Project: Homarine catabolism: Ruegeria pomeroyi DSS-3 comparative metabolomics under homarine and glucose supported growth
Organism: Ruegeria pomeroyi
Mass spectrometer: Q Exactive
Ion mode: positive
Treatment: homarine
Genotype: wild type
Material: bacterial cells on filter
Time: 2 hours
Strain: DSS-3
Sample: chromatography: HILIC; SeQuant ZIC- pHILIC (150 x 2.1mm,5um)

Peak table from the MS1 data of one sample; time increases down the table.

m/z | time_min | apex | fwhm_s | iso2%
140.959 | 7.87 | 2.6e4 | 12 | -
396.916 | 7.87 | 2.0e4 | 14 | -
257.150 | 7.87 | 1.7e4 | 63 | -
438.379 | 7.87 | 1.6e4 | 10 | -
300.977 | 7.87 | 1.6e4 | 6 | -
145.105 | 7.89 | 2.2e4 | 16 | -
170.100 | 7.89 | 1.9e4 | 26 | -
317.192 | 7.89 | 1.7e4 | 9 | -
164.007 | 7.90 | 2.4e4 | 10 | -
156.138 | 7.90 | 2.0e4 | 32 | -
152.057 | 7.92 | 2.8e4 | 15 | -
316.285 | 7.92 | 2.3e4 | 32 | -
153.091 | 7.92 | 1.8e4 | 5 | -
188.071 | 7.93 | 4.5e4 | 17 | -
205.097 | 7.93 | 4.3e4 | 22 | -
141.034 | 7.93 | 3.0e4 | 17 | -
397.270 | 7.93 | 2.2e4 | 16 | -
133.062 | 7.93 | 1.7e4 | 27 | -
251.223 | 7.93 | 1.6e4 | 11 | -
269.088 | 7.95 | 1.1e5 | 18 | -
335.985 | 7.95 | 4.5e4 | 16 | -
188.032 | 7.95 | 3.1e4 | 14 | -
292.073 | 7.95 | 2.4e4 | 13 | -
266.100 | 7.95 | 2.2e4 | 9 | -
188.128 | 7.95 | 2.0e4 | 50 | -
342.203 | 7.95 | 1.8e4 | 11 | -
211.108 | 7.95 | 1.6e4 | 32 | -
130.087 | 7.96 | 4.4e4 | 25 | -
151.098 | 7.98 | 1.5e5 | 4 | -
117.066 | 7.98 | 1.4e5 | 4 | -
114.067 | 7.98 | 1.4e5 | 4 | -
136.087 | 7.98 | 1.4e5 | 4 | -
169.109 | 7.98 | 1.4e5 | 5 | -
111.092 | 7.98 | 1.4e5 | 4 | -
128.082 | 7.98 | 1.2e5 | 4 | -
156.077 | 7.98 | 1.2e5 | 6 | -
131.082 | 7.98 | 1.1e5 | 4 | -
125.082 | 7.98 | 1.1e5 | 4 | -
115.087 | 7.98 | 1.0e5 | 4 | -
125.071 | 7.98 | 1.0e5 | 4 | -
100.051 | 7.98 | 9.2e4 | 5 | -
138.066 | 7.98 | 8.6e4 | 4 | -
150.103 | 7.98 | 7.3e4 | 6 | -
87.092 | 7.98 | 6.5e4 | 5 | -
129.103 | 7.98 | 6.3e4 | 6 | -
268.104 | 7.98 | 6.3e4 | 4 | -
164.093 | 7.98 | 6.2e4 | 9 | -
139.087 | 7.98 | 6.0e4 | 5 | -
108.056 | 7.98 | 5.9e4 | 3 | -
96.056 | 7.98 | 4.9e4 | 4 | -
85.040 | 7.98 | 4.7e4 | 5 | -
157.097 | 7.98 | 4.7e4 | 5 | -
206.103 | 7.98 | 4.6e4 | 6 | -
127.062 | 7.98 | 4.4e4 | 6 | -
155.082 | 7.98 | 4.3e4 | 7 | -
172.109 | 7.98 | 3.8e4 | 8 | -
117.103 | 7.98 | 3.7e4 | 10 | -
99.092 | 7.98 | 3.6e4 | 9 | -
198.124 | 7.98 | 3.6e4 | 4 | -
130.061 | 7.98 | 3.4e4 | 10 | -
132.077 | 7.98 | 2.6e4 | 10 | -
170.129 | 7.98 | 2.5e4 | 13 | -
100.087 | 7.98 | 2.4e4 | 8 | -
233.113 | 7.98 | 2.1e4 | 34 | -
178.072 | 7.98 | 2.0e4 | 12 | -
186.113 | 7.98 | 1.7e4 | 32 | -
121.040 | 8.00 | 3.3e4 | 16 | -
339.264 | 8.00 | 3.2e4 | 24 | -
193.159 | 8.00 | 2.5e4 | 87 | -
120.081 | 8.00 | 1.6e4 | 43 | -
191.090 | 8.01 | 1.6e5 | 18 | -
332.186 | 8.01 | 1.6e4 | 41 | -
148.039 | 8.03 | 1.9e4 | 39 | -
198.113 | 8.06 | 1.6e4 | 16 | -
92.132 | 8.08 | 3.1e4 | 15 | -
120.056 | 8.08 | 2.1e4 | 37 | -
199.169 | 8.08 | 2.1e4 | 51 | -
143.154 | 8.09 | 3.4e4 | 81 | -
93.138 | 8.11 | 1.1e5 | 18 | -
138.137 | 8.13 | 1.2e5 | 19 | -
152.047 | 8.13 | 6.4e4 | 173 | -
112.062 | 8.13 | 5.1e4 | 19 | -
137.130 | 8.13 | 3.5e4 | 16 | -
144.066 | 8.13 | 2.6e4 | 33 | -
130.050 | 8.13 | 1.9e4 | 45 | -
493.327 | 8.13 | 1.6e4 | 46 | -
158.081 | 8.16 | 7.9e4 | 30 | -
141.001 | 8.16 | 6.5e4 | 88 | -
152.071 | 8.16 | 1.8e4 | 25 | -
116.985 | 8.17 | 4.3e4 | 22 | -
605.744 | 8.17 | 4.2e4 | 21 | -
603.746 | 8.17 | 3.1e4 | 21 | -
121.076 | 8.19 | 1.9e4 | 47 | -
310.890 | 8.21 | 3.5e4 | 24 | -
312.888 | 8.21 | 3.3e4 | 21 | -
225.983 | 8.21 | 2.6e4 | 46 | -
607.742 | 8.22 | 3.5e4 | 19 | -
612.697 | 8.24 | 2.5e4 | 24 | -
355.368 | 8.24 | 2.0e4 | 38 | -
199.038 | 8.26 | 1.2e5 | 40 | -
81.045 | 8.26 | 1.0e5 | 14 | -
114.987 | 8.26 | 4.3e4 | 26 | -
506.794 | 8.26 | 3.4e4 | 22 | -
515.745 | 8.26 | 1.7e4 | 24 | -
508.792 | 8.27 | 3.6e4 | 18 | -
610.700 | 8.27 | 3.5e4 | 25 | -
513.747 | 8.27 | 3.2e4 | 29 | -
504.795 | 8.27 | 1.7e4 | 22 | -
183.186 | 8.27 | 1.7e4 | 38 | -
84.045 | 8.27 | 1.7e4 | 43 | -
509.751 | 8.27 | 1.7e4 | 27 | -
608.701 | 8.29 | 2.5e4 | 27 | -
510.790 | 8.29 | 1.6e4 | 19 | -
140.011 | 8.32 | 1.7e4 | 34 | -
167.107 | 8.32 | 1.7e4 | 40 | -
197.040 | 8.34 | 1.3e5 | 38 | -
138.091 | 8.34 | 6.3e4 | 8 | -
162.113 | 8.36 | 2.1e4 | 16 | -
511.749 | 8.37 | 3.2e4 | 27 | -
315.845 | 8.37 | 2.6e4 | 24 | -
317.843 | 8.37 | 2.4e4 | 31 | -
615.654 | 8.37 | 1.8e4 | 26 | -
516.704 | 8.37 | 1.6e4 | 31 | -
322.799 | 8.37 | 1.6e4 | 18 | -
123.100 | 8.39 | 1.5e5 | 18 | -
157.170 | 8.39 | 1.6e4 | 45 | -
243.958 | 8.39 | 1.6e4 | 37 | -
60.058 | 8.40 | 1.1e5 | 30 | -
518.702 | 8.40 | 1.8e4 | 26 | -
88.076 | 8.42 | 1.7e5 | 37 | -
150.027 | 8.42 | 3.5e4 | 131 | -
111.040 | 8.42 | 1.7e4 | 17 | -
172.133 | 8.42 | 1.7e4 | 35 | -
141.066 | 8.44 | 3.5e4 | 20 | -
142.080 | 8.44 | 3.0e4 | 11 | -
241.960 | 8.44 | 1.7e4 | 40 | -
189.123 | 8.44 | 1.6e4 | 22 | -
159.077 | 8.45 | 3.8e4 | 15 | -
126.137 | 8.47 | 1.3e5 | 5 | -
126.053 | 8.47 | 2.3e4 | 42 | -
137.082 | 8.49 | 3.2e4 | 4 | -
156.077 | 8.49 | 2.8e4 | 5 | -
128.082 | 8.49 | 2.5e4 | 37 | -
154.098 | 8.49 | 2.1e4 | 4 | -
152.082 | 8.49 | 1.9e4 | 10 | -
149.082 | 8.49 | 1.7e4 | 5 | -
102.055 | 8.50 | 2.8e4 | 23 | -
160.108 | 8.50 | 2.6e4 | 13 | -
179.126 | 8.52 | 2.0e4 | 58 | -
227.981 | 8.53 | 3.4e4 | 45 | -
128.144 | 8.53 | 2.6e4 | 12 | -
171.138 | 8.53 | 2.2e4 | 91 | -
135.044 | 8.55 | 4.2e4 | 18 | -
330.712 | 8.55 | 1.9e4 | 18 | -
371.327 | 8.55 | 1.6e4 | 41 | -
198.124 | 8.58 | 1.6e4 | 25 | -
124.898 | 8.59 | 1.9e5 | 32 | -
266.075 | 8.59 | 3.3e4 | 13 | -
162.076 | 8.59 | 2.8e4 | 61 | -
140.871 | 8.61 | 4.1e4 | 29 | -
167.922 | 8.61 | 3.9e4 | 48 | -
126.896 | 8.63 | 1.9e5 | 52 | -
138.969 | 8.63 | 6.1e4 | 41 | -
165.924 | 8.63 | 5.2e4 | 30 | -
125.038 | 8.63 | 4.9e4 | 46 | -
176.071 | 8.63 | 3.5e4 | 15 | -
226.805 | 8.63 | 2.2e4 | 20 | -
198.113 | 8.63 | 1.8e4 | 26 | -
337.983 | 8.64 | 5.6e4 | 20 | -
335.985 | 8.64 | 5.2e4 | 23 | -
224.128 | 8.64 | 3.6e4 | 17 | -
62.983 | 8.64 | 3.2e4 | 13 | -
119.084 | 8.64 | 2.6e4 | 57 | -
243.134 | 8.64 | 2.1e4 | 8 | -
332.710 | 8.64 | 2.0e4 | 14 | -
188.032 | 8.64 | 1.9e4 | 22 | -
122.007 | 8.64 | 1.8e4 | 8 | -
124.044 | 8.64 | 1.7e4 | 13 | -
128.144 | 8.66 | 5.2e4 | 8 | -
142.869 | 8.66 | 4.6e4 | 25 | -
439.891 | 8.66 | 2.6e4 | 18 | -
272.143 | 8.66 | 2.1e4 | 17 | -
144.928 | 8.66 | 1.9e4 | 5 | -
396.916 | 8.66 | 1.8e4 | 26 | -
216.067 | 8.66 | 1.8e4 | 9 | -
103.051 | 8.66 | 1.8e4 | 36 | -
88.076 | 8.67 | 1.5e5 | 65 | -
128.954 | 8.67 | 5.5e4 | 9 | -
124.041 | 8.67 | 3.4e4 | 29 | -
316.188 | 8.67 | 3.3e4 | 26 | -
278.211 | 8.67 | 2.0e4 | 57 | -
342.203 | 8.67 | 1.9e4 | 24 | -
280.942 | 8.67 | 1.8e4 | 8 | -
60.058 | 8.69 | 1.5e5 | 11 | -
165.068 | 8.69 | 4.4e4 | 21 | -
106.053 | 8.69 | 3.6e4 | 8 | -
105.068 | 8.69 | 2.1e4 | 42 | -
81.045 | 8.71 | 1.1e5 | 39 | -
180.044 | 8.71 | 6.7e4 | 47 | -
166.065 | 8.71 | 5.5e4 | 43 | -
235.081 | 8.71 | 4.1e4 | 24 | -
141.051 | 8.71 | 3.9e4 | 84 | -
108.058 | 8.71 | 2.2e4 | 13 | -
352.259 | 8.71 | 2.0e4 | 15 | -
151.035 | 8.71 | 1.9e4 | 32 | -
113.035 | 8.71 | 1.8e4 | 24 | -
114.559 | 8.71 | 1.7e4 | 11 | -
420.332 | 8.71 | 1.6e4 | 46 | -
289.151 | 8.72 | 8.4e4 | 20 | -
136.971 | 8.72 | 5.5e4 | 45 | -
126.103 | 8.72 | 3.6e4 | 24 | -
142.080 | 8.72 | 3.3e4 | 12 | -
388.124 | 8.72 | 2.7e4 | 14 | -
182.048 | 8.72 | 2.6e4 | 16 | -
166.046 | 8.72 | 2.5e4 | 44 | -
278.903 | 8.72 | 2.0e4 | 8 | -
101.108 | 8.72 | 2.0e4 | 24 | -
237.196 | 8.72 | 1.7e4 | 14 | -
174.113 | 8.72 | 1.7e4 | 18 | -
212.165 | 8.72 | 1.6e4 | 10 | -
309.101 | 8.74 | 1.8e5 | 9 | -
200.112 | 8.74 | 1.3e5 | 17 | -
213.107 | 8.74 | 7.8e4 | 13 | -
97.992 | 8.74 | 7.7e4 | 47 | -
176.039 | 8.74 | 7.0e4 | 13 | -
174.039 | 8.74 | 6.2e4 | 12 | -
208.133 | 8.74 | 4.8e4 | 18 | -
167.154 | 8.74 | 2.9e4 | 55 | -
176.033 | 8.74 | 2.9e4 | 15 | -
180.102 | 8.74 | 2.3e4 | 64 | -
330.086 | 8.74 | 2.1e4 | 12 | -
199.181 | 8.74 | 2.1e4 | 60 | -
128.107 | 8.74 | 2.0e4 | 70 | -
178.033 | 8.75 | 4.9e4 | 11 | -
197.128 | 8.75 | 3.0e4 | 6 | -
137.107 | 8.75 | 1.8e4 | 6 | -
278.944 | 8.75 | 1.7e4 | 14 | -
229.199 | 8.77 | 3.8e4 | 142 | -
167.163 | 8.77 | 3.6e4 | 17 | -
170.100 | 8.77 | 3.3e4 | 24 | -
192.013 | 8.77 | 2.3e4 | 10 | -
155.557 | 8.77 | 2.0e4 | 9 | -
218.936 | 8.77 | 1.7e4 | 7 | -
138.028 | 8.78 | 1.8e5 | 14 | -
72.082 | 8.78 | 1.8e5 | 25 | -
156.038 | 8.78 | 9.3e4 | 15 | -
199.018 | 8.78 | 8.3e4 | 10 | -
216.107 | 8.78 | 6.5e4 | 15 | -
163.075 | 8.78 | 3.7e4 | 187 | -
347.057 | 8.78 | 3.3e4 | 12 | -
400.888 | 8.78 | 3.1e4 | 23 | -
280.183 | 8.78 | 2.3e4 | 14 | -
228.143 | 8.78 | 2.1e4 | 14 | -
100.087 | 8.78 | 1.9e4 | 22 | -
152.107 | 8.78 | 1.7e4 | 79 | -
242.158 | 8.78 | 1.6e4 | 6 | -
125.130 | 8.80 | 1.3e5 | 24 | -
80.050 | 8.80 | 8.3e4 | 178 | -
113.033 | 8.80 | 7.0e4 | 14 | -
196.081 | 8.80 | 5.5e4 | 16 | -
199.127 | 8.80 | 2.2e4 | 21 | -
219.066 | 8.80 | 2.0e4 | 11 | -
157.058 | 8.81 | 4.5e4 | 16 | -
198.185 | 8.81 | 3.4e4 | 94 | -
120.066 | 8.81 | 2.8e4 | 50 | -
140.959 | 8.81 | 2.7e4 | 7 | -
286.249 | 8.81 | 2.3e4 | 31 | -
445.165 | 8.81 | 2.3e4 | 11 | -
537.166 | 8.81 | 1.9e4 | 57 | -
165.147 | 8.81 | 1.9e4 | 14 | -
129.102 | 8.83 | 4.1e4 | 15 | -
228.232 | 8.83 | 2.1e4 | 42 | -
97.065 | 8.83 | 2.1e4 | 34 | -
173.129 | 8.83 | 2.1e4 | 30 | -
96.922 | 8.84 | 3.9e4 | 18 | -
151.131 | 8.84 | 2.6e4 | 82 | -
65.027 | 8.84 | 2.0e4 | 9 | -
188.128 | 8.84 | 1.9e4 | 21 | -
288.290 | 8.84 | 1.7e4 | 63 | -
197.129 | 8.84 | 1.6e4 | 20 | -
80.949 | 8.86 | 1.6e5 | 19 | -
79.125 | 8.86 | 4.6e4 | 21 | -
142.080 | 8.86 | 3.4e4 | 14 | -
63.064 | 8.86 | 1.9e4 | 12 | -
288.253 | 8.86 | 1.6e4 | 5 | -
349.994 | 8.88 | 2.9e4 | 17 | -
122.547 | 8.88 | 2.4e4 | 45 | -
142.123 | 8.88 | 2.0e4 | 29 | -
60.058 | 8.89 | 1.4e5 | 13 | -
117.114 | 8.89 | 8.5e4 | 17 | -
153.090 | 8.89 | 7.2e4 | 19 | -
82.946 | 8.89 | 5.3e4 | 24 | -
128.143 | 8.89 | 4.3e4 | 6 | -
138.907 | 8.89 | 2.0e4 | 20 | -
308.010 | 8.89 | 2.0e4 | 7 | -
198.124 | 8.89 | 1.6e4 | 20 | -
292.036 | 8.91 | 6.9e4 | 17 | -
250.988 | 8.91 | 5.2e4 | 26 | -
244.191 | 8.91 | 2.5e4 | 95 | -
148.035 | 8.91 | 2.1e4 | 13 | -
150.092 | 8.91 | 1.7e4 | 20 | -
198.965 | 8.91 | 1.7e4 | 20 | -
198.862 | 8.91 | 1.7e4 | 11 | -
100.076 | 8.92 | 1.3e5 | 41 | -
294.033 | 8.92 | 2.8e4 | 19 | -
283.127 | 8.92 | 1.8e4 | 22 | -
351.991 | 8.94 | 2.1e4 | 16 | -
133.064 | 8.94 | 2.0e4 | 30 | -
216.095 | 8.94 | 1.6e4 | 6 | -
120.081 | 8.95 | 1.8e4 | 10 | -
111.039 | 8.95 | 1.7e4 | 18 | -
111.081 | 8.97 | 2.1e4 | 63 | -
315.158 | 8.97 | 2.1e4 | 14 | -
311.233 | 8.97 | 1.6e4 | 14 | -
442.181 | 8.99 | 2.1e4 | 14 | -
226.108 | 9.00 | 3.4e4 | 35 | -
98.985 | 9.00 | 3.0e4 | 80 | -
199.169 | 9.00 | 2.1e4 | 23 | -
355.368 | 9.00 | 2.1e4 | 30 | -
256.227 | 9.00 | 1.6e4 | 27 | -
295.129 | 9.02 | 5.5e4 | 16 | -
244.118 | 9.02 | 4.8e4 | 24 | -
106.053 | 9.02 | 3.9e4 | 9 | -
182.045 | 9.02 | 2.3e4 | 10 | -
250.200 | 9.02 | 1.9e4 | 22 | -
228.123 | 9.02 | 1.7e4 | 10 | -
107.086 | 9.02 | 1.7e4 | 14 | -
278.211 | 9.02 | 1.6e4 | 7 | -
174.113 | 9.02 | 1.6e4 | 17 | -
148.097 | 9.03 | 5.5e4 | 29 | -
192.175 | 9.03 | 1.8e4 | 28 | -
165.147 | 9.05 | 2.0e4 | 9 | -
171.092 | 9.05 | 1.7e4 | 14 | -
249.196 | 9.06 | 7.1e4 | 42 | -
168.069 | 9.06 | 1.7e4 | 14 | -
420.332 | 9.06 | 1.6e4 | 9 | -
110.072 | 9.08 | 1.6e5 | 4 | -
140.082 | 9.08 | 1.4e5 | 4 | -
80.949 | 9.08 | 1.0e5 | 16 | -
126.066 | 9.08 | 9.2e4 | 4 | -
117.066 | 9.08 | 7.8e4 | 5 | -
151.097 | 9.08 | 6.7e4 | 4 | -
100.051 | 9.08 | 5.3e4 | 4 | -
195.088 | 9.08 | 4.5e4 | 12 | -
152.082 | 9.08 | 3.9e4 | 6 | -
268.104 | 9.08 | 3.6e4 | 7 | -
176.092 | 9.08 | 3.6e4 | 16 | -
127.050 | 9.08 | 3.4e4 | 7 | -
206.103 | 9.08 | 2.8e4 | 24 | -
85.040 | 9.08 | 2.1e4 | 22 | -
108.057 | 9.08 | 2.1e4 | 38 | -
139.087 | 9.08 | 2.0e4 | 21 | -
246.134 | 9.08 | 1.8e4 | 11 | -
87.092 | 9.08 | 1.8e4 | 25 | -
555.537 | 9.08 | 1.7e4 | 12 | -
333.169 | 9.11 | 2.1e4 | 13 | -
218.212 | 9.11 | 1.7e4 | 17 | -
273.123 | 9.13 | 2.9e4 | 32 | -
60.067 | 9.13 | 2.7e4 | 36 | -
146.081 | 9.13 | 1.8e4 | 21 | -
60.058 | 9.16 | 1.3e5 | 14 | -
224.128 | 9.17 | 4.7e4 | 18 | -
137.107 | 9.19 | 1.6e4 | 25 | -
313.983 | 9.20 | 4.3e4 | 28 | -
160.097 | 9.20 | 3.9e4 | 30 | -
213.094 | 9.20 | 3.4e4 | 39 | -
731.999 | 9.22 | 2.5e4 | 14 | -
97.065 | 9.22 | 1.8e4 | 14 | -
210.113 | 9.23 | 3.0e4 | 18 | -
209.987 | 9.23 | 3.0e4 | 22 | -
114.055 | 9.23 | 2.6e4 | 33 | -
391.961 | 9.23 | 2.2e4 | 23 | -
181.999 | 9.23 | 1.9e4 | 21 | -
150.092 | 9.23 | 1.9e4 | 19 | -
90.092 | 9.25 | 6.3e4 | 34 | -
106.053 | 9.25 | 3.4e4 | 13 | -
735.993 | 9.25 | 1.9e4 | 7 | -
208.170 | 9.27 | 2.1e4 | 31 | -
680.479 | 9.27 | 1.9e4 | 5 | -
242.223 | 9.27 | 1.7e4 | 5 | -
105.045 | 9.28 | 6.0e4 | 50 | -
475.297 | 9.28 | 1.9e4 | 24 | -
101.108 | 9.30 | 2.0e4 | 13 | -
169.093 | 9.31 | 2.3e4 | 15 | -
179.162 | 9.31 | 2.1e4 | 31 | -
215.088 | 9.31 | 2.0e4 | 6 | -
156.138 | 9.31 | 2.0e4 | 55 | -
183.074 | 9.33 | 2.2e4 | 17 | -
100.076 | 9.34 | 1.5e5 | 127 | -
145.097 | 9.34 | 3.4e4 | 18 | -
154.045 | 9.34 | 2.5e4 | 41 | -
123.825 | 9.34 | 2.1e4 | 9 | -
152.071 | 9.34 | 2.0e4 | 8 | -
312.987 | 9.34 | 1.7e4 | 12 | -
184.030 | 9.36 | 3.7e4 | 36 | -
106.053 | 9.36 | 3.4e4 | 13 | -
95.050 | 9.36 | 2.3e4 | 21 | -
142.086 | 9.36 | 2.3e4 | 24 | -
127.050 | 9.36 | 2.3e4 | 6 | -
159.115 | 9.38 | 5.0e4 | 13 | -
